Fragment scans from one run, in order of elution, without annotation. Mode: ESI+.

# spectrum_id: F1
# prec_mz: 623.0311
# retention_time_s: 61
m/e,I
289.9394,12
290.9267,9
311.9493,7
329.9611,8
331.9535,22
353.9543,12
373.9648,9
393.9687,38
413.9780,23
415.9688,16
455.9892,21
475.9937,30
477.9918,48
539.9474,8
540.0085,100
541.0068,14
558.0180,26
623.0308,76

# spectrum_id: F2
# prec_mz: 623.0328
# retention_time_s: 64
m/e,I
289.9427,10
331.9531,12
351.9599,10
353.9532,6
373.9627,4
393.9679,25
395.9656,5
413.9753,15
415.9688,16
455.9843,20
457.9872,6
475.9938,25
477.9866,41
478.9847,5
540.0042,100
541.0071,12
558.0137,31
623.0297,94

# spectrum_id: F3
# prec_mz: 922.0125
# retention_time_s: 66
m/e,I
149.9453,2
211.0567,10
301.1194,5
323.0910,2
379.9071,2
401.9014,2
503.0762,2
544.0870,2
602.0258,3
658.0865,2
677.9997,2
697.9365,2
789.9885,5
922.0153,100

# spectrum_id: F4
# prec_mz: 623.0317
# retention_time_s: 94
m/e,I
289.9418,7
290.9263,5
291.9384,5
329.9566,5
331.9526,11
333.9485,5
351.9569,9
393.9695,22
413.9753,14
415.9710,14
455.9861,20
457.9824,7
475.9932,22
477.9882,37
540.0054,100
541.0074,12
558.0166,33
623.0312,80

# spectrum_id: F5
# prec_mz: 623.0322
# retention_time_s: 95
m/e,I
289.9424,8
331.9523,11
351.9595,8
353.9543,5
393.9704,27
395.9659,6
413.9760,16
415.9716,14
455.9868,21
457.9852,6
475.9933,23
477.9894,42
478.9892,5
540.0060,100
541.0091,13
558.0168,37
559.0193,5
623.0326,86

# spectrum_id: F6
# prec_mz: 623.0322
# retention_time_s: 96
m/e,I
269.9377,5
289.9422,7
290.9293,5
331.9539,14
333.9501,5
351.9599,9
353.9547,5
393.9700,27
413.9765,17
415.9715,16
455.9886,20
457.9828,6
475.9938,23
477.9893,45
540.0070,100
541.0081,12
558.0171,33
623.0330,88

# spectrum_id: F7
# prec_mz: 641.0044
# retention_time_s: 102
m/e,I
142.9376,10
169.1016,14
215.1368,10
225.1645,13
296.1938,11
312.1415,14
336.9524,11
413.9850,13
433.0283,10
441.9237,10
451.9951,11
455.9790,16
517.9993,11
534.0641,11
601.9338,15
602.0228,100
622.0134,13
638.0052,12

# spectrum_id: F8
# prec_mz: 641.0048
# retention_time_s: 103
m/e,I
215.1438,6
216.0963,8
245.0876,6
287.9936,7
291.1205,6
420.8422,5
455.1420,5
518.0136,5
540.0198,11
579.2418,5
580.0933,5
582.0115,6
584.1949,6
602.0213,100
603.0147,8
640.9999,8

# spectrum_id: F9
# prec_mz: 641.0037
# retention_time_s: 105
m/e,I
129.1064,7
193.0967,7
290.0893,11
292.0577,7
296.9612,10
393.9393,8
413.9735,8
451.2019,7
455.9819,24
470.8756,7
513.1531,10
518.0129,9
538.0037,9
562.0333,7
601.9485,8
602.0182,100
603.0323,37
640.9979,15

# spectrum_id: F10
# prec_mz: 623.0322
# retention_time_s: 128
m/e,I
269.9366,5
289.9432,7
331.9544,12
333.9496,5
351.9589,10
353.9566,6
393.9698,23
413.9760,15
415.9724,15
455.9875,20
457.9823,7
475.9927,26
477.9888,42
478.9870,5
540.0059,100
541.0084,12
558.0165,35
623.0320,87

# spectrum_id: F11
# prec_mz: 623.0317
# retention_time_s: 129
m/e,I
289.9429,6
329.9557,5
331.9532,12
351.9612,10
353.9544,5
393.9696,23
395.9658,4
413.9763,17
415.9719,13
455.9851,20
457.9829,7
475.9934,21
477.9886,41
478.9846,5
540.0053,100
541.0094,12
558.0156,32
623.0320,84

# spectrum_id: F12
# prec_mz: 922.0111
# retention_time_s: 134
m/e,I
136.0608,3
152.0553,2
290.0257,3
301.0723,22
301.1329,3
302.0715,3
302.1209,2
305.1102,2
342.0913,2
374.0363,2
479.2586,3
503.1347,2
521.1704,2
553.7147,2
567.0909,3
622.0321,3
644.0137,4
922.0129,100

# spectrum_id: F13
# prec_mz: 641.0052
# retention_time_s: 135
m/e,I
125.9882,10
229.1188,11
287.1163,10
301.0667,17
308.9949,11
338.0852,11
404.7101,10
424.2305,11
452.1534,10
459.1579,13
484.2143,14
518.0055,29
538.0317,14
540.0063,13
602.0181,100
603.0273,28
604.0229,12
641.0071,17

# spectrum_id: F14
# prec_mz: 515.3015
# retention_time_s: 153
m/e,I
129.1030,49
171.1138,26
181.0966,15
199.1072,35
199.1811,100
200.1404,23
200.1874,12
201.1209,16
218.1495,24
227.1756,21
230.1158,17
246.1106,10
286.1358,12
289.1899,14
301.1505,9
317.1492,10
402.2189,10
418.1938,9

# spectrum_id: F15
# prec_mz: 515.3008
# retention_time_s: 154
m/e,I
120.0682,13
129.1033,63
159.0742,16
171.1097,37
181.0945,24
195.0875,13
199.1062,23
199.1808,100
200.1392,20
200.1837,25
201.1230,26
216.1373,13
218.1478,27
226.1172,17
227.1749,28
229.1208,30
256.1337,17
301.1487,12

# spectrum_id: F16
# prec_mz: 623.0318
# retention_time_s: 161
m/e,I
287.9455,5
289.9419,6
331.9536,9
333.9469,5
351.9589,8
393.9702,21
413.9772,14
415.9724,13
455.9858,21
457.9854,6
475.9944,24
477.9889,39
478.9916,4
540.0057,100
541.0092,12
558.0167,32
559.0187,4
623.0328,91

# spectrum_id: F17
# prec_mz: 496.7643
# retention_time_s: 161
m/e,I
110.0712,29
129.1025,20
167.0921,14
183.1488,100
184.1498,13
211.1432,75
212.1451,16
215.1403,29
224.1122,11
252.1103,24
267.1134,14
272.1725,11
323.1822,26
324.1299,12
351.1729,20
381.1473,15
436.2657,12
481.2273,13

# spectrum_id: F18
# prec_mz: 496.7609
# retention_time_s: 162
m/e,I
110.0722,30
129.1026,15
175.1061,15
183.1477,100
187.0736,10
211.1432,44
212.1483,11
215.1340,10
224.1149,9
226.1567,13
239.1183,9
252.1076,21
267.1101,8
323.1823,24
351.1741,16
381.1418,8
464.2629,9
480.2217,12

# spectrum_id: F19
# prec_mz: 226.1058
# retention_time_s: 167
m/e,I
103.0541,24
104.0569,4
105.0723,100
106.0745,16
111.0930,11
121.0757,4
121.0998,5
129.1057,4
136.9534,5
144.0772,5
145.0827,4
150.0682,5
152.1071,4
176.1164,4
177.1029,4
182.1157,8
201.0126,4
211.1524,4

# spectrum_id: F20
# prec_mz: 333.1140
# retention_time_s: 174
m/e,I
127.0869,9
129.1076,9
136.0611,100
137.0441,9
140.1120,21
148.0605,14
185.0925,9
188.0692,14
188.1337,12
196.0931,9
204.1210,15
212.1036,11
234.1188,9
244.0887,11
244.1095,9
244.1638,9
248.1509,10
331.2120,12

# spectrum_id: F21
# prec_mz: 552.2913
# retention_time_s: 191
m/e,I
120.0806,66
169.0983,25
183.1471,30
186.1251,20
187.1084,30
204.1353,48
215.1028,55
235.1121,26
262.1182,41
263.0991,17
301.1499,13
319.1621,100
326.1758,18
362.1743,17
377.1484,32
432.2397,24
529.3008,92
530.3024,20

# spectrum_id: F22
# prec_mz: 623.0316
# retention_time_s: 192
m/e,I
269.9368,6
289.9421,8
290.9280,6
331.9532,14
351.9584,8
353.9551,6
393.9700,25
413.9764,15
415.9724,15
455.9872,21
457.9836,8
475.9931,26
477.9896,39
478.9902,5
540.0056,100
541.0070,12
558.0173,36
623.0327,94

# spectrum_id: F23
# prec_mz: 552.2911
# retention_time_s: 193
m/e,I
120.0821,30
129.1028,21
147.1145,14
183.1488,28
187.1098,27
204.1336,19
211.1460,15
215.1025,28
235.0996,24
245.0817,13
262.1180,34
319.1606,54
320.1629,15
326.1682,30
377.1378,17
432.2481,17
529.2963,100
530.2977,16

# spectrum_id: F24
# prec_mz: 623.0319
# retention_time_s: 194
m/e,I
289.9423,8
290.9262,4
291.9378,5
331.9534,14
351.9593,10
353.9549,4
393.9711,23
395.9655,5
413.9759,16
415.9732,14
455.9867,22
457.9833,6
475.9936,26
477.9884,41
540.0063,100
541.0081,11
558.0172,37
623.0322,87

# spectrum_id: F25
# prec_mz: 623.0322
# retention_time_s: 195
m/e,I
289.9433,7
331.9528,12
351.9601,10
353.9553,5
393.9704,22
395.9648,5
413.9781,16
415.9729,14
455.9882,21
457.9817,7
475.9951,21
477.9897,39
478.9839,5
540.0070,100
541.0079,12
558.0180,34
559.0170,5
623.0341,80

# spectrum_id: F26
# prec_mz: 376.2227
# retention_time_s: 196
m/e,I
99.1022,9
110.0725,12
120.0800,25
139.0863,10
153.0390,9
159.0925,10
166.0844,8
181.1000,8
183.1493,16
189.0575,9
217.1290,9
229.1526,13
244.0989,13
257.1074,10
258.1041,10
263.1381,100
264.1418,23
275.1599,9

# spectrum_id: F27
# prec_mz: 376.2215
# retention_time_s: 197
m/e,I
120.0782,21
144.9563,8
151.0866,8
153.0329,7
160.0969,8
161.0625,8
164.0678,7
166.0875,11
183.1485,13
213.0981,10
223.1029,7
263.1380,100
264.1428,7
268.1749,7
284.1356,8
295.0214,7
301.1625,8
341.1404,7

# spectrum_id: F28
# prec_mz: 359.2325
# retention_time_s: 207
m/e,I
96.0844,6
97.0844,3
106.0530,5
111.0918,3
202.1078,4
205.0956,3
209.1677,10
211.1134,3
246.1508,8
247.1458,3
272.1812,5
285.1838,5
293.6856,15
321.2549,4
341.2197,4
350.2247,15
350.7155,5
359.2314,100

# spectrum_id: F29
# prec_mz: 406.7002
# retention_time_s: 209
m/e,I
130.0685,12
141.1037,12
146.0600,17
159.0924,39
169.0985,18
185.0923,45
186.0818,11
188.0693,100
189.0729,19
205.0963,23
213.0864,57
266.1095,21
283.1388,40
284.1228,61
302.1473,34
396.2228,13
398.1644,44
399.1586,13

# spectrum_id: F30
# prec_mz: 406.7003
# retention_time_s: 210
m/e,I
120.0667,18
130.0631,33
141.1044,21
146.0659,18
159.0928,38
169.0966,25
185.0917,42
186.0874,23
188.0706,100
205.1015,25
213.0867,98
228.1325,15
266.1110,55
283.1377,52
284.1219,48
302.1497,56
398.1680,48
399.1587,20

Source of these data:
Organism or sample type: Bacillus subtilis
Instrument: maXis
Strain: EA-CB0015
Genotype: morphotype T
Title: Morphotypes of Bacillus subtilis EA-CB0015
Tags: Bacillus subtilis, Morphotype B. subtilis
